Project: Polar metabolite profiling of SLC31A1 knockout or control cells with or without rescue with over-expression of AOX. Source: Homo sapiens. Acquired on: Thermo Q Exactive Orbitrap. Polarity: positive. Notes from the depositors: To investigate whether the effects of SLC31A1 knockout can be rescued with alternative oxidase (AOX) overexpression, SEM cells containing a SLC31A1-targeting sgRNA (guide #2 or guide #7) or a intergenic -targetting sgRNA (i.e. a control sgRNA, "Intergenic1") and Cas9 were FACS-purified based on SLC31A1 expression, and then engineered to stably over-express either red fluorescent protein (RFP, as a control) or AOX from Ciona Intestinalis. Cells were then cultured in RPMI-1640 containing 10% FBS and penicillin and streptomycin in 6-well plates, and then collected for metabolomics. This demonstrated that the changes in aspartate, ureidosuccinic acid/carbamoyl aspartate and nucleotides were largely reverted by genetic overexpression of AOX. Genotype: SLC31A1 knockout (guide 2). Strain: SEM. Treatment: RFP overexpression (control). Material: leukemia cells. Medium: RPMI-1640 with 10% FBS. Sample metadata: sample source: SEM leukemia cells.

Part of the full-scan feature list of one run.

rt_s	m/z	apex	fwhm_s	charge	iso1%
430	197.044	4.9e5	24	-	-
431	115.039	6.9e5	24	-	-
434	321.128	3.8e5	27	-	-
436	182.081	6.9e6	15	1	10
436	174.085	2.1e6	16	1	2
436	136.076	2.1e6	14	1	10
436	165.055	1.7e6	15	1	10
436	130.068	9.3e5	15	-	-
436	444.149	6.0e5	13	1	21
436	123.044	5.3e5	15	-	-
437	192.108	9.7e6	15	-	-
437	145.100	2.1e6	15	-	-
437	221.113	1.2e6	58	1	8
437	256.093	1.1e6	23	1	10
437	454.176	7.6e5	13	1	12
437	191.105	5.7e5	15	-	-
437	225.072	5.0e5	63	-	-
437	127.076	5.0e5	15	-	-
437	156.075	3.8e5	14	-	-
439	262.092	1.0e6	26	-	-
439	382.133	7.3e5	48	1	18
440	102.055	2.9e6	63	-	-
440	189.087	1.4e6	17	1	8
440	171.076	6.7e5	17	1	7
445	206.102	9.3e5	18	1	9
449	230.027	6.1e5	47	1	7
454	280.102	5.3e5	62	1	11
455	162.112	6.2e6	17	1	8
455	274.103	8.1e5	37	1	10
458	146.118	2.3e6	15	1	6
458	248.076	4.5e5	53	-	-
463	375.091	9.1e5	63	-	-
463	173.092	4.0e5	18	-	-
466	252.108	8.3e5	57	-	-
469	175.108	1.2e6	13	1	7
470	203.066	4.8e6	13	1	7
470	185.056	1.9e6	12	1	8
470	167.045	8.2e5	12	-	-
470	137.035	7.0e5	12	-	-
472	214.071	2.0e6	12	1	9
472	276.071	7.6e5	36	1	11
472	243.047	7.5e5	15	-	-
472	198.089	6.5e5	10	-	-
473	166.053	4.5e6	12	1	4
473	294.082	1.5e6	37	1	11
473	172.067	7.6e5	10	-	-
473	306.129	4.9e5	13	1	11
475	247.092	9.0e5	27	1	9
476	323.011	1.2e6	16	1	8
476	298.093	7.1e5	10	-	-
476	303.049	6.1e5	12	1	14
476	472.109	5.9e5	10	1	17
476	319.004	4.7e5	16	1	13
478	204.087	1.1e6	25	1	10
479	247.058	6.4e6	12	1	7
479	713.061	1.4e6	9	-	-
479	438.099	1.3e6	10	1	16
479	711.064	1.2e6	9	-	-
479	715.059	1.2e6	9	-	-
479	717.056	6.3e5	9	-	-
479	709.067	6.1e5	9	-	-
479	338.049	4.4e5	9	-	-
479	340.046	4.0e5	9	-	-
481	269.040	1.3e6	12	1	8
481	173.021	3.9e5	10	-	-
482	192.050	5.1e7	22	1	7
482	212.095	2.9e6	71	1	7
482	236.076	2.3e6	12	1	7
482	232.081	1.9e6	33	-	-
482	397.072	1.3e6	18	1	14
482	357.080	1.1e6	19	1	18
482	174.040	1.0e6	27	1	8
482	202.035	1.0e6	13	1	8
482	104.071	8.9e5	63	-	-
482	217.082	8.0e5	13	1	7
482	220.082	7.8e5	59	-	-
482	173.056	4.8e5	69	-	-
482	392.117	4.8e5	31	1	19
482	164.055	4.7e5	54	-	-
482	244.081	4.4e5	15	-	-
484	250.092	4.3e6	33	1	10
484	293.098	2.0e6	32	1	11
484	257.077	1.8e6	34	1	12
484	171.113	7.4e5	256	-	-
484	166.071	6.1e5	39	-	-
484	235.092	4.7e5	15	-	-
487	319.076	6.2e5	14	1	13
493	141.999	4.6e5	15	-	-
493	206.102	4.2e5	12	-	-
494	291.068	6.3e5	17	-	-
494	332.075	4.5e5	11	-	-
496	247.140	7.6e5	15	1	12
496	231.097	5.8e5	73	1	10
497	219.097	2.4e6	15	1	8
500	165.087	1.6e6	23	-	-
500	266.087	6.2e5	35	-	-
502	415.083	9.1e5	14	1	18
503	233.077	2.1e6	12	1	8
503	215.066	4.6e5	14	1	9
505	310.113	5.4e5	15	1	12
